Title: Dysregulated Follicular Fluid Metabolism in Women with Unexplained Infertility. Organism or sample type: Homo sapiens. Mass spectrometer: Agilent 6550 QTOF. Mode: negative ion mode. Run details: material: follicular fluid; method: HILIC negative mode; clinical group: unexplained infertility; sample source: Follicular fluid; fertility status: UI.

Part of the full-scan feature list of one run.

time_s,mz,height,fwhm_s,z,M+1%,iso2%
126,441.183,4.8e3,31,-,-,-
126,459.137,4.2e3,83,-,-,-
126,417.207,4.1e3,52,-,-,-
126,353.134,3.9e3,51,-,-,-
126,339.118,3.6e3,35,-,-,-
126,410.180,3.2e3,42,-,-,-
126,286.983,3.2e3,39,-,-,-
126,369.333,3.0e3,21,-,-,-
126,365.241,2.5e3,47,-,-,-
126,591.178,2.3e3,25,-,-,-
126,209.042,2.3e3,45,-,-,-
126,419.139,2.0e3,31,-,-,-
126,395.270,1.8e3,26,-,-,-
126,451.203,1.3e3,46,-,-,-
131,730.947,3.8e3,25,-,-,-
131,850.553,3.7e3,21,-,-,-
131,399.114,3.5e3,53,-,-,-
131,236.101,3.3e3,39,-,-,-
131,242.173,3.3e3,21,-,-,-
131,800.528,3.3e3,21,-,-,-
131,209.151,3.2e3,21,-,-,-
131,852.564,3.2e3,31,-,-,-
131,347.084,3.2e3,57,-,-,-
131,287.020,3.0e3,39,-,-,-
131,577.477,2.8e3,35,-,-,-
131,353.196,2.6e3,55,-,-,-
131,342.099,2.2e3,25,-,-,-
131,572.494,2.2e3,51,-,-,-
131,403.149,2.1e3,63,-,-,-
131,573.488,2.1e3,73,-,-,-
131,601.521,2.0e3,46,-,-,-
131,445.326,2.0e3,20,-,-,-
131,467.160,1.8e3,35,-,-,-
131,558.454,1.8e3,25,-,-,-
131,248.039,1.8e3,50,-,-,-
131,880.513,1.6e3,30,-,-,-
137,243.120,4.6e3,25,-,-,-
137,107.048,3.8e3,36,-,-,-
137,341.192,2.9e3,83,-,-,-
137,172.989,2.4e3,20,-,-,-
137,600.524,2.3e3,41,-,-,-
137,475.130,2.0e3,41,-,-,-
137,771.562,2.0e3,20,-,-,-
137,397.210,1.9e3,30,-,-,-
137,854.490,1.6e3,20,-,-,-
137,149.992,1.6e3,144,-,-,-
137,326.105,1.5e3,30,-,-,-
137,473.193,1.5e3,26,-,-,-
141,225.110,4.0e3,25,-,-,-
141,134.035,3.9e3,20,-,-,-
141,473.276,3.7e3,50,-,-,-
141,471.194,3.7e3,35,-,-,-
141,385.328,3.0e3,30,-,-,-
141,348.998,2.5e3,25,-,-,-
141,806.564,2.2e3,25,-,-,-
146,411.190,3.4e3,46,-,-,-
146,243.024,2.9e3,40,-,-,-
146,465.300,2.6e3,25,-,-,-
146,210.989,2.3e3,30,-,-,-
146,741.379,2.2e3,19,-,-,-
146,557.196,1.3e3,29,-,-,-
151,217.014,4.5e3,35,-,-,-
151,713.350,2.7e3,25,-,-,-
151,375.120,2.5e3,26,-,-,-
151,381.089,2.2e3,41,-,-,-
151,456.103,1.9e3,35,-,-,-
151,608.144,1.8e3,30,-,-,-
157,578.295,4.5e3,58,1,37,55
157,391.059,4.2e3,25,-,-,-
157,218.063,3.9e3,25,-,-,-
157,233.008,3.1e3,29,-,-,-
157,256.037,3.0e3,25,-,-,-
157,401.153,3.0e3,46,-,-,-
157,528.298,2.8e3,54,-,-,-
157,197.078,2.7e3,52,-,-,-
157,680.952,2.3e3,46,-,-,-
157,140.032,2.3e3,20,-,-,-
157,481.214,2.2e3,51,-,-,-
157,521.154,2.2e3,25,-,-,-
157,153.017,2.1e3,61,-,-,-
157,862.640,1.7e3,25,-,-,-
157,860.627,1.5e3,25,-,-,-
161,292.055,5.0e3,30,-,-,-
161,437.146,4.0e3,87,-,-,-
161,451.120,3.3e3,103,-,-,-
161,515.176,2.8e3,26,-,-,-
161,593.170,2.7e3,35,-,-,-
161,191.052,2.6e3,25,-,-,-
161,403.094,2.3e3,25,-,-,-
161,591.158,2.0e3,72,-,-,-
161,271.224,1.8e3,21,-,-,-
161,379.078,1.8e3,26,-,-,-
161,319.054,1.6e3,30,-,-,-
161,544.313,1.4e3,34,-,-,-
161,588.323,1.4e3,31,-,-,-
161,294.053,1.4e3,21,-,-,-
161,299.255,1.4e3,20,-,-,-
161,789.011,1.2e3,31,-,-,-
161,745.218,1.1e3,34,-,-,-
166,748.509,3.7e3,55,-,-,-
166,564.323,3.1e3,62,1,35,-
166,112.049,3.1e3,20,-,-,-
166,331.243,3.0e3,63,-,-,-
166,566.338,2.7e3,45,-,-,-
166,750.517,2.3e3,49,-,-,-
166,315.064,2.2e3,53,-,-,-
166,303.002,1.9e3,38,-,-,-
166,616.279,1.8e3,68,-,-,-
166,375.043,1.8e3,35,-,-,-
166,481.164,1.6e3,68,-,-,-
166,303.086,1.3e3,30,-,-,-
166,614.261,1.3e3,34,-,-,-
166,283.260,1.3e3,58,-,-,-
166,871.024,1.2e3,53,-,-,-
172,289.107,3.7e3,35,-,-,-
172,253.088,3.6e3,24,-,-,-
172,590.250,3.2e3,72,-,-,-
172,395.184,2.9e3,29,-,-,-
172,507.176,2.3e3,61,-,-,-
172,433.198,1.3e3,44,-,-,-
172,138.019,1.1e3,57,-,-,-
176,425.112,2.3e3,30,-,-,-
176,861.022,9.2e2,29,-,-,-
182,479.127,3.6e3,69,-,-,-
182,363.070,2.8e3,23,-,-,-
182,507.215,2.7e3,44,-,-,-
182,345.127,2.3e3,67,-,-,-
182,708.342,1.2e3,19,-,-,-
186,449.194,1.6e3,30,-,-,-
186,333.112,1.6e3,32,-,-,-
186,383.140,1.4e3,62,-,-,-
186,478.288,1.2e3,32,-,-,-
186,940.449,1.1e3,18,-,-,-
191,753.304,2.3e3,48,-,-,-
191,381.130,1.9e3,78,-,-,-
191,795.024,9.7e2,28,-,-,-
195,517.143,2.6e3,73,-,-,-
195,630.954,2.5e3,22,-,-,-
195,136.889,1.6e3,88,-,-,-
195,209.008,1.3e3,58,-,-,-
195,294.177,1.0e3,33,-,-,-
200,132.865,3.7e3,134,-,-,-
200,471.228,3.7e3,92,-,-,-
200,401.145,2.9e3,31,-,-,-
200,200.052,2.7e3,31,-,-,-
200,477.135,2.4e3,82,-,-,-
200,302.062,2.2e3,27,-,-,-
200,340.198,1.9e3,83,-,-,-
200,110.022,1.8e3,18,-,-,-
200,906.669,1.6e3,38,-,-,-
200,519.146,1.6e3,73,-,-,-
200,152.033,1.5e3,49,-,-,-
200,162.018,1.5e3,108,-,-,-
200,923.032,1.0e3,47,-,-,-
204,639.178,4.6e3,37,1,39,49
204,892.654,3.8e3,49,1,53,46
204,251.090,3.7e3,28,-,-,-
204,529.134,3.5e3,43,-,-,-
204,789.171,3.1e3,49,1,45,49
204,401.136,2.5e3,38,-,-,-
204,365.203,2.5e3,33,-,-,-
204,261.130,2.4e3,23,-,-,-
204,601.164,2.3e3,28,-,-,-
204,331.075,2.3e3,27,-,-,-
204,301.101,1.9e3,49,-,-,-
204,569.196,1.6e3,62,-,-,-
204,213.961,1.5e3,18,-,-,-
204,531.146,1.4e3,53,-,-,-
204,113.022,1.3e3,63,-,-,-
204,453.156,1.3e3,22,-,-,-
204,475.122,1.3e3,37,-,-,-
204,201.798,1.3e3,88,-,-,-
204,337.200,1.2e3,34,-,-,-
209,541.178,5.0e3,32,-,-,-
209,753.196,4.1e3,49,1,43,-
209,461.140,2.4e3,37,-,-,-
209,365.061,2.1e3,38,-,-,-
209,419.141,1.8e3,59,-,-,-
209,154.995,1.8e3,44,-,-,-
209,571.154,1.7e3,98,-,-,-
209,545.180,1.7e3,30,-,-,-
209,553.143,1.6e3,57,-,-,-
209,248.039,1.4e3,44,-,-,-
209,513.150,1.2e3,67,-,-,-
209,311.088,1.2e3,28,-,-,-
209,125.897,1.2e3,34,-,-,-
209,939.024,1.1e3,82,-,-,-
209,241.006,1.1e3,28,-,-,-
209,681.220,1.1e3,28,-,-,-
209,193.012,8.5e2,32,-,-,-
213,160.839,4.2e3,109,-,-,-
213,163.000,2.6e3,34,-,-,-
213,529.244,2.5e3,59,-,-,-
213,273.069,2.3e3,49,-,-,-
213,301.065,2.2e3,45,-,-,-
213,341.098,1.9e3,44,-,-,-
213,141.017,1.8e3,47,-,-,-
213,864.625,1.8e3,44,-,-,-
213,399.133,1.7e3,34,-,-,-
213,193.066,1.6e3,35,-,-,-
213,405.114,1.5e3,37,-,-,-
213,233.007,1.4e3,24,-,-,-
213,573.488,1.3e3,29,-,-,-
213,341.060,1.3e3,53,-,-,-
213,572.494,1.2e3,39,-,-,-
213,735.014,1.1e3,36,-,-,-
213,521.414,1.1e3,28,-,-,-
219,345.081,5.0e3,64,1,20,-
219,134.863,4.3e3,144,-,-,-
219,271.057,4.1e3,39,-,-,-
219,433.108,3.3e3,44,-,-,-
219,227.088,3.2e3,35,-,-,-
219,457.085,3.2e3,45,-,-,-
219,397.202,3.0e3,35,-,-,-
219,422.114,2.6e3,26,-,-,-
219,427.076,2.5e3,54,-,-,-
219,599.521,2.5e3,59,1,47,46
219,747.233,2.4e3,44,-,-,-
219,485.216,2.2e3,54,-,-,-
219,537.318,1.8e3,29,-,-,-
219,303.047,1.8e3,39,-,-,-
219,392.101,1.5e3,61,-,-,-
219,573.162,1.5e3,49,-,-,-
219,559.176,1.5e3,78,-,-,-
219,749.231,1.5e3,29,-,-,-
219,583.286,1.4e3,26,-,-,-
219,293.076,1.3e3,34,-,-,-
219,441.096,1.3e3,63,-,-,-
219,314.095,1.2e3,29,-,-,-
219,444.174,1.1e3,48,-,-,-
219,657.008,9.8e2,69,-,-,-
219,493.143,9.7e2,35,-,-,-
223,319.056,4.0e3,35,-,-,-
223,471.093,3.7e3,49,-,-,-
223,162.836,3.4e3,134,-,-,-
223,397.363,3.3e3,40,-,-,-
223,381.091,2.5e3,40,-,-,-
223,293.139,2.3e3,35,-,-,-
223,315.115,2.1e3,48,-,-,-
223,136.860,1.6e3,114,-,-,-
223,353.139,1.5e3,63,-,-,-
223,744.617,1.2e3,54,-,-,-
223,147.042,9.3e2,30,-,-,-
229,357.091,4.9e3,40,-,-,-
229,227.052,4.8e3,61,-,-,-
229,305.101,2.4e3,88,-,-,-
229,557.168,2.2e3,21,-,-,-
229,411.379,2.1e3,40,-,-,-
229,380.141,2.0e3,26,-,-,-
229,501.143,1.7e3,53,-,-,-
229,905.589,1.7e3,36,-,-,-
229,359.202,1.6e3,40,-,-,-
229,164.833,1.4e3,73,-,-,-
229,733.601,1.3e3,54,-,-,-
229,896.575,1.3e3,26,-,-,-
229,473.100,1.3e3,39,-,-,-
229,459.084,1.2e3,35,-,-,-
229,385.123,1.2e3,63,-,-,-
235,259.055,3.3e3,45,-,-,-
235,489.149,3.0e3,54,-,-,-
235,793.513,2.8e3,52,-,-,-
235,497.206,2.2e3,40,-,-,-
235,405.109,2.2e3,21,-,-,-
235,347.083,2.1e3,21,-,-,-
235,355.099,1.8e3,70,-,-,-
235,257.067,1.6e3,64,-,-,-
235,497.082,1.6e3,59,-,-,-
235,609.166,1.6e3,40,-,-,-
235,951.027,1.5e3,98,-,-,-
235,907.597,1.4e3,20,-,-,-
235,173.007,1.4e3,32,-,-,-
235,823.618,1.3e3,36,-,-,-
235,731.606,1.3e3,45,-,-,-
235,704.583,1.2e3,21,-,-,-
235,281.063,1.2e3,32,-,-,-
235,702.573,1.2e3,21,-,-,-
235,429.075,1.1e3,36,-,-,-
239,445.178,4.0e3,36,-,-,-
239,441.176,3.6e3,50,-,-,-
239,337.065,2.7e3,31,-,-,-
239,320.050,2.6e3,36,-,-,-
239,165.073,2.6e3,31,-,-,-
239,299.073,2.3e3,50,-,-,-
239,580.960,2.2e3,21,-,-,-
239,369.332,1.9e3,32,-,-,-
239,851.647,1.8e3,30,-,-,-
239,443.182,1.6e3,41,-,-,-
239,822.612,1.5e3,30,-,-,-
239,735.600,1.4e3,49,-,-,-
239,171.015,1.3e3,95,-,-,-
239,817.023,1.3e3,90,-,-,-
239,845.024,1.2e3,168,-,-,-
239,762.626,1.1e3,54,-,-,-
239,367.111,9.8e2,40,-,-,-
245,285.036,4.3e3,79,-,-,-
245,393.090,3.4e3,36,-,-,-
245,301.031,3.0e3,61,-,-,-
245,353.078,2.2e3,31,-,-,-
245,973.034,1.6e3,151,-,-,-
245,995.039,1.4e3,114,-,-,-
245,196.026,1.4e3,36,-,-,-
245,879.025,1.4e3,133,-,-,-
245,837.024,1.4e3,46,-,-,-
245,997.036,1.3e3,124,-,-,-
245,969.033,1.3e3,142,-,-,-
245,779.027,1.3e3,42,-,-,-
245,965.030,1.3e3,118,-,-,-
245,773.020,1.3e3,50,-,-,-
245,835.031,1.3e3,99,-,-,-
245,713.019,1.2e3,36,-,-,-
245,307.116,1.1e3,26,-,-,-
245,679.015,9.7e2,70,-,-,-
250,423.122,4.5e3,20,-,-,-
250,363.079,4.0e3,30,-,-,-
250,921.564,3.7e3,32,1,52,73
250,295.150,2.6e3,36,-,-,-
250,638.947,2.5e3,20,-,-,-
250,883.024,1.7e3,109,-,-,-
250,999.038,1.6e3,114,-,-,-
250,945.029,1.6e3,143,-,-,-
250,963.034,1.5e3,171,-,-,-
250,981.034,1.5e3,148,-,-,-
250,955.033,1.5e3,163,-,-,-
250,979.036,1.5e3,192,-,-,-
250,847.032,1.5e3,120,-,-,-
250,987.033,1.5e3,175,-,-,-
250,871.024,1.5e3,85,-,-,-
250,877.026,1.5e3,118,-,-,-
250,859.022,1.5e3,152,-,-,-
250,893.029,1.5e3,157,-,-,-
250,953.029,1.5e3,124,-,-,-
250,905.035,1.5e3,151,-,-,-
250,923.027,1.4e3,79,1,69,-
250,957.038,1.4e3,125,-,-,-
250,947.031,1.4e3,114,-,-,-
250,971.034,1.4e3,132,-,-,-
250,931.036,1.4e3,136,-,-,-
250,799.027,1.4e3,79,-,-,-
250,967.035,1.4e3,177,-,-,-
250,977.036,1.4e3,103,-,-,-
250,887.027,1.4e3,117,-,-,-
250,935.030,1.4e3,189,-,-,-
250,751.019,1.4e3,98,-,-,-
250,949.032,1.4e3,87,-,-,-
250,899.025,1.4e3,150,-,-,-
250,917.031,1.4e3,156,-,-,-
250,831.024,1.3e3,109,-,-,-
250,901.024,1.3e3,98,-,-,-
250,863.030,1.3e3,50,-,-,-
250,929.029,1.3e3,142,-,-,-
250,991.034,1.3e3,132,-,-,-
250,839.020,1.3e3,126,-,-,-
250,881.028,1.3e3,30,-,-,-
250,983.033,1.3e3,118,-,-,-
250,795.022,1.3e3,78,-,-,-
250,801.017,1.3e3,36,-,-,-
250,733.020,1.3e3,36,-,-,-
250,689.019,1.3e3,112,-,-,-
250,933.028,1.3e3,161,-,-,-
250,731.014,1.3e3,128,-,-,-
250,873.024,1.3e3,71,-,-,-
250,719.019,1.3e3,80,-,-,-
250,833.620,1.2e3,30,-,-,-
250,797.021,1.2e3,41,-,-,-
250,767.020,1.2e3,95,-,-,-
250,743.018,1.2e3,74,-,-,-
250,805.022,1.2e3,41,-,-,-
250,857.029,1.1e3,153,-,-,-
250,737.013,1.1e3,36,-,-,-
250,693.019,1.1e3,62,-,-,-
250,673.012,1.0e3,26,-,-,-
250,223.078,1.0e3,46,-,-,-
250,813.461,1.0e3,20,-,-,-
250,661.010,9.9e2,25,-,-,-
254,345.223,4.2e3,71,-,-,-
254,112.894,3.3e3,20,-,-,-
254,797.642,2.9e3,52,-,-,-
254,820.606,1.8e3,46,-,-,-
254,209.042,1.8e3,84,-,-,-
254,855.023,1.7e3,104,-,-,-
254,909.033,1.6e3,178,-,-,-
254,941.030,1.6e3,106,-,-,-
254,861.023,1.5e3,68,-,-,-
254,989.036,1.5e3,136,-,-,-
254,959.032,1.5e3,133,1,64,94
254,975.033,1.5e3,108,-,-,-
254,937.029,1.5e3,157,-,-,-
254,919.031,1.5e3,171,1,74,99
254,875.026,1.5e3,98,-,-,-
254,993.032,1.4e3,155,-,-,-
254,907.028,1.4e3,83,-,-,-
254,763.020,1.4e3,91,-,-,-
254,809.022,1.3e3,25,-,-,-
254,825.019,1.3e3,153,-,-,-
254,911.033,1.3e3,91,-,-,-
254,761.026,1.3e3,32,-,-,-
254,775.017,1.3e3,47,-,-,-
254,819.026,1.3e3,85,-,-,-
254,939.030,1.3e3,90,-,-,-
254,781.027,1.3e3,59,-,-,-
